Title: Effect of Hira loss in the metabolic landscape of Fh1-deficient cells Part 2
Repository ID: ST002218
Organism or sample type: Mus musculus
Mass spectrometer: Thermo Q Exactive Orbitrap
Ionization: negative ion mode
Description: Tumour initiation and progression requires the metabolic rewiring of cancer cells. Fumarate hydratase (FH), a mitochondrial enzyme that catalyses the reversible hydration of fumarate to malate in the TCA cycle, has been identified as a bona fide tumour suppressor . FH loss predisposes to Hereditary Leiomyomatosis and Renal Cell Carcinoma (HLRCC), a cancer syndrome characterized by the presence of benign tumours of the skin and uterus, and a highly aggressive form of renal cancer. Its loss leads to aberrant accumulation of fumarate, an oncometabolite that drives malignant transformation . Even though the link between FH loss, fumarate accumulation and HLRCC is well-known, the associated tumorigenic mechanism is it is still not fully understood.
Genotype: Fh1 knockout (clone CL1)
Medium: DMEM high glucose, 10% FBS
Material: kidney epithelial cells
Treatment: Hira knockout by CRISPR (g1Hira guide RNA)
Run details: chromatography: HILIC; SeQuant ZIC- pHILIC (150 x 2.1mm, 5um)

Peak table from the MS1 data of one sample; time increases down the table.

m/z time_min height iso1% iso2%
391.126 3.62 1.3e5 - -
215.093 3.62 1.2e5 - -
353.116 3.64 3.6e5 - -
173.093 3.64 3.2e5 - -
226.109 3.64 2.3e5 - -
288.987 3.64 1.9e5 - -
149.987 3.64 1.6e5 - -
248.054 3.64 1.6e5 - -
526.184 3.64 1.5e5 - -
358.078 3.64 1.1e5 - -
351.133 3.66 1.1e6 21 -
89.015 3.66 1.1e6 - -
89.033 3.66 9.9e5 - -
375.160 3.66 8.2e5 20 -
89.029 3.66 8.1e5 - -
96.970 3.66 6.4e5 - -
222.044 3.66 4.0e5 - -
329.151 3.66 3.5e5 - -
165.069 3.66 3.2e5 - -
116.929 3.66 2.2e5 - -
538.195 3.66 2.1e5 - -
128.030 3.66 2.0e5 - -
249.050 3.66 1.9e5 - -
118.051 3.66 1.6e5 - -
310.130 3.66 1.5e5 - -
265.148 3.66 1.5e5 - -
128.019 3.66 1.3e5 - -
294.180 3.66 1.3e5 - -
128.050 3.66 1.3e5 - -
192.067 3.66 1.2e5 - -
242.104 3.66 1.2e5 - -
122.976 3.66 1.1e5 - -
244.119 3.66 1.1e5 - -
320.123 3.66 1.0e5 - -
306.058 3.68 7.2e5 9 -
315.097 3.68 5.4e5 - -
233.084 3.68 5.1e5 - -
89.047 3.68 4.4e5 - -
533.231 3.68 3.2e5 45 -
230.115 3.68 2.6e5 - -
366.168 3.68 2.3e5 - -
562.221 3.68 2.2e5 - -
386.183 3.68 2.2e5 - -
115.921 3.68 2.0e5 - -
71.014 3.68 2.0e5 - -
78.919 3.68 1.9e5 - -
201.088 3.68 1.8e5 - -
139.007 3.68 1.4e5 - -
356.160 3.68 1.3e5 - -
207.078 3.68 1.2e5 - -
232.088 3.68 1.2e5 - -
284.031 3.68 1.2e5 - -
397.198 3.68 1.0e5 - -
293.115 3.68 1.0e5 - -
188.093 3.70 2.0e5 - -
164.130 3.70 1.4e5 - -
83.025 3.70 1.2e5 - -
147.040 3.70 1.2e5 - -
481.195 3.70 1.1e5 - -
260.060 3.70 1.1e5 - -
346.151 3.70 1.1e5 - -
260.129 3.70 1.1e5 - -
188.061 3.70 1.1e5 - -
219.185 3.70 1.1e5 - -
328.156 3.70 1.0e5 - -
243.087 3.70 9.8e4 - -
91.040 3.72 6.3e5 - -
243.062 3.72 4.7e5 - -
111.020 3.72 3.8e5 - -
229.083 3.72 3.8e5 - -
140.072 3.72 3.6e5 - -
410.158 3.72 3.3e5 - -
189.058 3.72 2.7e5 - -
75.009 3.72 2.6e5 - -
204.064 3.72 2.6e5 - -
279.039 3.72 2.1e5 - -
324.987 3.72 1.4e5 - -
119.071 3.72 1.3e5 - -
239.040 3.72 1.2e5 - -
136.040 3.72 9.0e4 - -
128.030 3.74 2.3e5 - -
204.088 3.74 2.0e5 - -
201.077 3.74 1.7e5 - -
80.917 3.74 1.7e5 - -
128.021 3.74 1.1e5 - -
282.252 3.74 1.0e5 - -
300.146 3.74 9.6e4 - -
211.061 3.74 9.3e4 - -
245.078 3.77 2.4e5 - -
413.169 3.77 1.3e5 - -
337.078 3.77 1.0e5 - -
93.019 3.77 9.7e4 - -
298.141 3.77 9.3e4 - -
73.030 3.79 5.5e5 - -
374.121 3.79 4.5e5 13 -
308.074 3.79 1.4e5 - -
342.086 3.79 9.1e4 - -
257.078 3.81 2.8e5 - -
156.963 3.81 2.0e5 - -
250.037 3.81 1.2e5 - -
91.040 3.83 9.7e5 4 -
98.025 3.85 6.3e5 - -
279.060 3.85 5.6e5 10 -
115.040 3.85 4.0e5 - -
206.047 3.85 2.0e5 - -
190.010 3.85 1.3e5 - -
317.079 3.87 2.8e5 - -
550.211 3.87 1.1e5 - -
301.042 3.87 9.0e4 - -
328.046 3.89 1.2e5 - -
128.051 3.89 1.1e5 - -
219.167 3.89 9.6e4 - -
156.989 3.89 9.4e4 - -
73.030 3.91 5.7e5 - -
80.965 3.93 2.6e5 - -
109.041 3.93 9.3e4 - -
85.030 3.96 5.8e5 - -
219.186 3.96 1.1e5 - -
102.064 3.98 4.8e5 - -
119.035 3.98 1.9e5 - -
444.199 4.00 3.1e5 - -
226.084 4.00 1.7e5 - -
251.032 4.00 1.1e5 - -
235.039 4.00 1.0e5 - -
468.187 4.02 1.8e5 - -
222.765 4.02 1.1e5 - -
528.010 4.02 9.3e4 - -
484.164 4.04 2.0e5 - -
358.054 4.04 1.9e5 - -
569.142 4.04 1.6e5 24 -
654.120 4.04 1.2e5 - -
209.949 4.06 1.6e5 - -
530.180 4.08 8.9e5 33 -
467.184 4.08 5.7e5 - -
300.120 4.08 3.3e5 - -
443.032 4.08 1.5e5 - -
449.178 4.08 1.2e5 - -
236.060 4.10 1.8e5 - -
124.984 4.10 1.8e5 - -
235.954 4.10 1.1e5 - -
247.094 4.12 3.8e5 - -
281.099 4.12 1.3e5 - -
155.071 4.12 1.2e5 - -
297.991 4.12 1.0e5 - -
280.079 4.14 9.2e5 10 -
213.013 4.14 7.3e5 8 -
128.030 4.14 6.9e5 - -
364.038 4.14 1.3e5 - -
102.064 4.17 5.2e5 - -
191.031 4.19 6.5e5 6 -
130.082 4.19 5.7e5 - -
128.028 4.19 5.1e5 - -
177.034 4.19 3.5e5 - -
130.079 4.19 3.0e5 - -
130.072 4.19 2.6e5 - -
424.101 4.19 1.7e5 - -
135.082 4.19 1.3e5 - -
130.104 4.19 1.2e5 - -
341.119 4.19 1.2e5 - -
148.040 4.21 8.1e5 - -
128.019 4.21 5.6e5 - -
128.047 4.21 3.1e5 - -
127.995 4.21 3.1e5 - -
128.053 4.23 3.2e5 - -
158.082 4.23 2.4e5 - -
306.077 4.23 2.1e5 - -
247.994 4.23 1.7e5 - -
128.048 4.25 3.1e5 - -
128.016 4.25 2.9e5 - -
581.110 4.25 1.3e5 - -
239.988 4.25 1.1e5 - -
106.041 4.25 1.0e5 - -
130.082 4.27 6.1e5 - -
490.148 4.27 5.4e5 25 -
130.083 4.27 4.8e5 - -
127.996 4.27 3.3e5 - -
460.194 4.27 2.3e5 - -
130.076 4.27 1.3e5 - -
367.171 4.27 1.0e5 - -
241.217 4.27 1.0e5 - -
138.020 4.29 8.1e5 - -
73.030 4.29 6.6e5 - -
550.212 4.29 2.3e5 - -
368.108 4.29 2.3e5 - -
482.176 4.29 2.1e5 - -
302.001 4.29 2.0e5 - -
126.905 4.29 2.0e5 - -
121.030 4.31 1.1e6 - -
117.019 4.31 4.7e5 - -
641.173 4.31 2.3e5 - -
701.237 4.31 1.8e5 - -
131.071 4.31 1.1e5 - -
103.077 4.31 1.0e5 - -
176.056 4.33 1.1e6 4 -
129.032 4.33 8.7e5 - -
227.961 4.33 6.4e5 - -
430.085 4.33 4.5e5 20 -
218.103 4.33 3.0e5 - -
80.965 4.33 3.0e5 - -
130.102 4.33 1.7e5 - -
122.976 4.33 1.5e5 - -
331.152 4.33 1.2e5 - -
542.239 4.33 9.5e4 - -
128.031 4.35 1.1e6 - -
128.024 4.35 3.3e5 - -
226.012 4.35 1.7e5 - -
428.171 4.35 1.3e5 - -
93.019 4.35 1.2e5 - -
128.020 4.38 5.5e5 - -
128.022 4.38 4.4e5 - -
366.167 4.38 4.2e5 - -
129.056 4.38 3.5e5 - -
295.034 4.38 1.4e5 - -
96.970 4.40 5.6e5 - -
280.063 4.40 3.4e5 - -
127.997 4.40 3.3e5 - -
128.076 4.40 2.8e5 - -
129.019 4.40 2.3e5 - -
533.231 4.40 2.0e5 42 -
160.062 4.40 1.9e5 - -
140.986 4.40 1.5e5 - -
128.043 4.42 4.6e5 - -
86.025 4.42 1.7e5 - -
301.042 4.42 1.3e5 - -
128.055 4.42 1.1e5 - -
98.025 4.44 9.2e5 - -
91.040 4.44 2.7e5 - -
165.077 4.44 2.6e5 - -
294.120 4.44 2.3e5 - -
343.126 4.44 1.7e5 - -
113.061 4.44 1.5e5 - -
422.219 4.44 8.8e4 - -
109.041 4.46 2.4e5 - -
99.045 4.46 1.5e5 - -
85.030 4.48 6.7e5 - -
189.088 4.50 3.2e5 - -
82.030 4.50 1.2e5 - -
275.089 4.50 1.0e5 - -
150.017 4.52 6.0e5 - -
297.071 4.52 1.9e5 - -
253.050 4.52 1.6e5 - -
88.040 4.52 1.5e5 - -
221.150 4.52 1.1e5 - -
190.010 4.52 1.0e5 - -
130.102 4.54 1.8e5 - -
219.187 4.54 1.3e5 - -
245.114 4.54 1.0e5 - -
215.104 4.54 9.7e4 - -
317.079 4.56 2.8e5 - -
74.025 4.56 2.6e5 - -
126.020 4.56 2.2e5 - -
178.072 4.59 4.8e5 - -
130.102 4.59 2.2e5 - -
239.129 4.59 1.3e5 - -
328.156 4.59 1.0e5 - -
130.128 4.59 9.7e4 - -
208.029 4.61 1.1e6 7 -
138.020 4.61 7.6e5 - -
116.072 4.61 5.1e5 - -
188.076 4.61 2.0e5 - -
130.051 4.61 1.9e5 - -
130.074 4.61 1.6e5 - -
170.080 4.61 1.1e5 - -
139.051 4.61 9.4e4 - -
342.135 4.61 9.3e4 - -
144.030 4.63 4.6e5 - -
132.094 4.63 1.4e5 - -
147.030 4.63 1.3e5 - -
199.134 4.63 1.0e5 - -
189.077 4.63 9.0e4 - -
130.046 4.63 8.9e4 - -
195.045 4.65 1.4e5 - -
250.037 4.65 1.3e5 - -
310.130 4.65 1.3e5 - -
137.024 4.65 9.0e4 - -
130.082 4.67 4.5e5 - -
74.025 4.67 3.8e5 - -
71.014 4.67 2.2e5 - -
355.098 4.67 1.3e5 - -
131.093 4.67 1.2e5 - -
265.148 4.67 1.2e5 - -
237.092 4.67 1.1e5 - -
148.050 4.69 2.8e5 - -
130.072 4.69 2.1e5 - -
146.052 4.69 1.3e5 - -
130.104 4.69 1.2e5 - -
130.099 4.69 1.0e5 - -
84.046 4.69 8.9e4 - -
206.047 4.71 2.6e5 - -
146.040 4.71 1.3e5 - -
98.025 4.73 1.1e6 5 -
104.035 4.73 3.0e5 - -
357.134 4.73 2.1e5 - -
87.009 4.75 4.6e5 - -
377.143 4.75 2.5e5 - -
293.099 4.75 1.5e5 - -
74.025 4.77 3.4e5 - -
267.074 4.77 2.5e5 - -
168.028 4.77 1.1e5 - -
315.081 4.77 9.6e4 - -
335.090 4.77 9.0e4 - -
85.030 4.80 5.9e5 - -
231.024 4.80 1.6e5 - -
384.178 4.80 1.1e5 20 -
339.087 4.82 1.0e5 - -
83.025 4.82 9.2e4 - -
87.009 4.84 4.6e5 - -
185.057 4.84 1.0e5 - -
283.069 4.86 1.2e5 - -
350.121 4.86 1.1e5 - -
299.069 4.86 9.9e4 - -
73.030 4.88 6.4e5 - -
85.030 4.88 6.4e5 - -
121.051 4.88 3.7e5 - -
148.036 4.88 1.5e5 - -
261.055 4.88 1.4e5 - -
319.077 4.90 1.1e6 11 9
530.165 4.90 1.1e5 - -
207.045 4.90 1.1e5 - -
268.003 4.90 1.0e5 - -
124.991 4.92 9.9e5 - -
359.132 4.92 4.9e5 - -
322.009 4.92 4.9e5 - -
219.099 4.92 4.9e5 - -
233.021 4.92 1.9e5 - -
173.082 4.92 1.7e5 - -
359.070 4.92 1.4e5 - -
490.110 4.92 1.1e5 - -
244.032 4.92 9.6e4 - -
404.188 4.94 1.0e6 29 -
238.109 4.94 4.3e5 - -
297.095 4.94 3.5e5 17 -
100.041 4.94 3.4e5 - -
188.036 4.94 3.1e5 - -
337.088 4.94 3.1e5 15 -
149.043 4.94 2.8e5 - -
294.180 4.94 1.0e5 - -
225.099 4.94 9.0e4 - -
96.970 4.96 5.6e5 - -
173.057 4.96 3.5e5 - -
226.109 4.96 2.1e5 - -
188.093 4.96 1.8e5 - -
115.921 4.96 1.8e5 - -
386.183 4.96 1.6e5 - -
164.039 4.96 1.4e5 - -
340.132 4.96 1.2e5 - -
173.045 4.96 9.3e4 - -
330.123 4.96 8.8e4 - -
121.030 4.98 1.1e6 - -
444.199 4.98 1.1e5 - -
121.051 5.00 7.1e5 - -
117.019 5.00 4.1e5 - -
467.184 5.00 1.3e5 - -
87.009 5.04 4.8e5 - -
369.134 5.04 2.5e5 - -
374.116 5.09 1.8e5 - -
83.025 5.13 1.3e5 - -
115.004 5.15 1.1e6 6 -
73.030 5.15 5.9e5 - -
98.025 5.17 6.9e5 - -
273.076 5.17 9.6e4 - -
85.030 5.19 6.2e5 - -
194.906 5.19 1.4e5 - -
534.130 5.19 1.0e5 - -
128.072 5.21 1.3e5 - -
225.055 5.23 3.7e5 - -
256.094 5.23 3.3e5 14 -
306.077 5.23 2.0e5 - -
142.066 5.23 9.5e4 - -
377.048 5.25 2.5e5 21 -
655.227 5.25 2.1e5 35 -
139.007 5.25 1.3e5 - -
301.060 5.25 1.3e5 - -
866.316 5.25 1.3e5 61 -
640.243 5.28 6.7e5 37 7
155.046 5.28 1.6e5 - -
323.042 5.28 1.5e5 - -
288.061 5.28 1.3e5 - -
451.137 5.28 1.2e5 29 -
445.129 5.28 8.9e4 - -
424.173 5.30 3.4e5 20 -
283.078 5.30 3.2e5 - -
625.259 5.30 3.1e5 33 -
116.051 5.30 2.5e5 - -
239.060 5.30 1.9e5 - -
226.084 5.30 1.6e5 - -
204.080 5.30 1.3e5 - -
255.110 5.30 1.3e5 - -
215.067 5.30 1.3e5 - -
83.025 5.32 1.6e5 - -
106.041 5.32 1.5e5 - -
851.332 5.32 1.4e5 59 -
225.065 5.34 6.3e5 16 -
73.030 5.34 5.8e5 - -
113.036 5.34 4.3e5 - -
222.098 5.34 1.9e5 - -
203.075 5.34 1.5e5 - -
285.094 5.34 1.3e5 - -
244.119 5.34 9.9e4 - -
458.215 5.34 9.7e4 - -
